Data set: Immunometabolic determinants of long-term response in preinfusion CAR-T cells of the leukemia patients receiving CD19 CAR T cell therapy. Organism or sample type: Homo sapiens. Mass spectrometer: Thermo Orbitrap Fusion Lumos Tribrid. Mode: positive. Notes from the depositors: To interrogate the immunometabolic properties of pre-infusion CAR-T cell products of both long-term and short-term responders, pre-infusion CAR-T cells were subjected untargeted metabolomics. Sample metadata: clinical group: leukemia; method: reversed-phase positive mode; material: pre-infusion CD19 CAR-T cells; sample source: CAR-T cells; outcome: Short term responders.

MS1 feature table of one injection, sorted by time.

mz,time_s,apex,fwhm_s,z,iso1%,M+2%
214.253,445,3.4e5,4,-,-,-
211.169,445,1.8e5,5,-,-,-
123.055,447,9.7e5,9,-,-,-
288.290,447,3.7e5,2,-,-,-
537.166,447,3.2e5,279,-,-,-
309.204,448,4.0e5,7,1,17,-
343.188,448,3.3e5,3,-,-,-
178.283,448,3.1e5,2,-,-,-
227.146,448,4.9e5,37,1,14,14
251.201,448,2.6e5,6,-,-,-
264.186,448,2.1e5,40,-,-,-
230.248,449,1.1e6,3,1,15,-
113.964,451,6.2e5,3,-,-,-
343.296,451,4.1e5,3,1,23,-
240.232,451,2.4e5,3,-,-,-
399.236,451,1.8e5,4,-,-,-
241.180,451,1.7e5,19,-,-,-
122.096,451,1.5e6,7,-,-,-
296.173,451,5.9e5,39,-,-,-
240.186,451,4.0e5,29,-,-,-
259.190,451,2.5e5,27,-,-,-
118.086,452,1.5e6,16,-,-,-
131.118,452,6.0e5,10,-,-,-
318.191,452,2.4e5,3,-,-,-
263.183,453,1.4e6,41,-,-,-
321.186,453,6.4e5,40,-,-,-
223.064,453,5.5e5,4,-,-,-
159.084,453,1.7e5,40,-,-,-
300.207,453,3.3e5,30,-,-,-
237.167,454,4.9e5,44,-,-,-
254.212,454,2.2e5,3,-,-,-
255.161,454,2.1e5,24,-,-,-
113.964,455,7.1e5,4,-,-,-
253.180,455,2.3e5,6,-,-,-
257.174,455,5.7e5,39,-,-,-
346.223,455,1.9e5,8,-,-,-
123.055,456,9.3e5,9,-,-,-
178.284,457,3.4e5,5,-,-,-
251.183,458,1.2e6,29,1,16,-
199.169,458,5.3e5,55,-,-,-
309.186,459,8.4e5,29,1,18,-
113.964,459,7.7e5,4,-,-,-
169.104,459,1.6e5,29,-,-,-
178.286,460,3.3e5,3,-,-,-
172.170,460,3.2e5,3,-,-,-
302.306,461,1.3e6,3,1,19,-
432.238,461,7.7e5,3,1,26,-
425.136,461,4.2e5,3,1,23,-
105.070,461,4.1e5,3,-,-,-
267.123,461,3.8e5,3,-,-,-
445.234,461,3.3e5,3,1,25,-
121.065,461,2.8e5,3,-,-,-
131.118,461,5.6e5,21,-,-,-
163.148,461,3.4e5,41,-,-,-
123.055,462,8.9e5,2,-,-,-
258.279,462,3.3e5,3,-,-,-
453.369,462,1.8e5,3,-,-,-
415.212,463,6.7e5,3,1,22,-
437.194,463,5.3e5,3,1,25,-
318.301,463,2.4e5,3,-,-,-
367.230,463,2.1e5,35,-,-,-
111.020,463,6.2e5,13,-,-,-
178.284,463,4.6e5,3,-,-,-
273.188,464,8.2e5,46,-,-,-
265.104,464,3.0e5,3,-,-,-
123.055,465,9.2e5,5,-,-,-
267.196,465,4.2e5,8,-,-,-
226.123,466,7.6e5,3,1,21,-
307.188,466,3.1e5,11,-,-,-
118.086,467,1.4e6,6,-,-,-
149.023,468,5.2e5,4,-,-,-
177.055,468,2.3e5,4,-,-,-
272.258,468,1.7e5,3,-,-,-
111.020,468,5.7e5,5,-,-,-
215.146,468,1.9e5,34,-,-,-
213.131,469,3.3e5,34,-,-,-
316.321,469,2.6e5,3,-,-,-
121.101,469,1.9e5,78,-,-,-
313.181,469,4.5e5,34,-,-,-
139.988,470,5.7e5,26,-,-,-
378.212,470,1.7e5,6,-,-,-
282.279,471,3.8e5,3,-,-,-
300.290,471,1.6e5,3,-,-,-
421.318,471,1.3e6,3,1,21,-
123.055,471,8.9e5,4,-,-,-
419.302,472,5.6e5,3,1,21,-
437.194,472,5.0e5,3,1,20,-
768.540,472,3.6e5,2,-,-,-
432.238,472,3.4e5,3,-,-,-
292.202,472,3.3e5,3,-,-,-
434.313,472,2.8e5,4,-,-,-
538.164,472,2.2e5,278,-,-,-
684.203,472,1.8e5,133,1,64,-
374.327,472,3.7e5,2,-,-,-
1142.903,473,1.9e5,26,-,-,-
165.164,473,1.6e5,37,-,-,-
800.647,473,9.0e5,42,-,-,-
144.982,473,5.3e5,32,-,-,-
304.300,473,4.6e5,2,-,-,-
209.117,473,2.4e5,3,-,-,-
